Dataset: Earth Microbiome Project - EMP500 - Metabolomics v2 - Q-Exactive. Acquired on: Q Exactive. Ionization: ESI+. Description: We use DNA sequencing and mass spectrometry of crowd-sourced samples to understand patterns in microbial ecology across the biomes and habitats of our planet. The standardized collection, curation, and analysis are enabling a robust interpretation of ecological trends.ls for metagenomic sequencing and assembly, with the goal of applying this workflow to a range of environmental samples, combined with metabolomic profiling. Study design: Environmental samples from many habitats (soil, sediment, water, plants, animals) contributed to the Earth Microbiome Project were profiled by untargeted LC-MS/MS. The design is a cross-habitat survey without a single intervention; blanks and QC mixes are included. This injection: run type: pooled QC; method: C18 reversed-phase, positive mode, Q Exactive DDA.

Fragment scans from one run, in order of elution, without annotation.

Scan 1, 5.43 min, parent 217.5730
56.9653	999;
80.9480	551;
204.0647	317;
121.0172	230;
190.0475	147;
181.0418	113;
184.9521	109

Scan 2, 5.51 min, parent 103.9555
97.0077	999;
62.9294	602;
58.0656	217;
78.9972	118;
99.0033	89;
60.9868	66;
60.9581	63;
81.0146	46;
60.0812	29

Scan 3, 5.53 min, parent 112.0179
70.9421	999;
88.9524	602;
89.0020	291;
98.0073	200;
106.9629	176;
71.9406	100;
88.0042	58;
71.9294	50

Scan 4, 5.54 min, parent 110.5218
87.0041	999;
96.0092	102;
77.9989	96;
88.0042	78;
97.0095	36;
72.9373	35;
90.9476	32

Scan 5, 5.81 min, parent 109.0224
87.0041	999;
86.0064	697;
67.9352	347;
77.9989	127;
67.0546	103;
96.0093	103;
77.0012	85;
72.9374	73;
95.0117	60;
74.9978	51;
90.9476	37;
79.0544	36;
81.0700	33;
68.9432	21

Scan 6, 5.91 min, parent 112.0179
70.9421	999;
88.9524	451;
89.0018	291;
98.0072	170;
106.9629	103;
71.9405	101;
103.1162	34

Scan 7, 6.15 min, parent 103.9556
97.0076	999;
62.9294	674;
58.0656	239;
78.9970	115;
60.9580	82;
60.0813	68;
99.0034	54;
60.9869	47;
81.0145	28;
61.0400	25;
61.8932	25

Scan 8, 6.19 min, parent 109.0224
87.0041	999;
86.0064	582;
67.9352	300;
67.0544	116;
95.0116	85;
77.9988	83;
96.0092	75;
77.0013	62;
72.9374	57;
74.9977	54;
90.9476	51;
81.0700	38;
68.9429	27;
79.0543	26

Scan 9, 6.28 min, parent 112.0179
70.9421	999;
88.9523	607;
89.0018	357;
98.0070	239;
106.9628	151;
71.9405	126;
71.9298	52;
70.0767	45;
56.9652	44;
61.0887	40;
81.8734	39;
56.9679	34

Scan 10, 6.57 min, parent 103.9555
62.9295	999;
97.0076	633;
58.0656	359;
60.0813	107;
78.9972	97;
60.9581	73;
81.0146	72;
60.9869	62;
90.0194	48;
61.0400	37;
103.9556	34;
66.8951	30

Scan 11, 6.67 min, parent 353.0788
90.9766	999;
80.9478	626;
158.9648	342;
159.9720	330

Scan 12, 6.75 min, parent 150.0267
106.0368	999;
150.0267	536;
105.0334	270;
122.0316	80;
67.9351	53;
140.9509	52;
126.9717	43;
88.8836	24;
112.0480	23;
69.9272	22;
72.0225	20
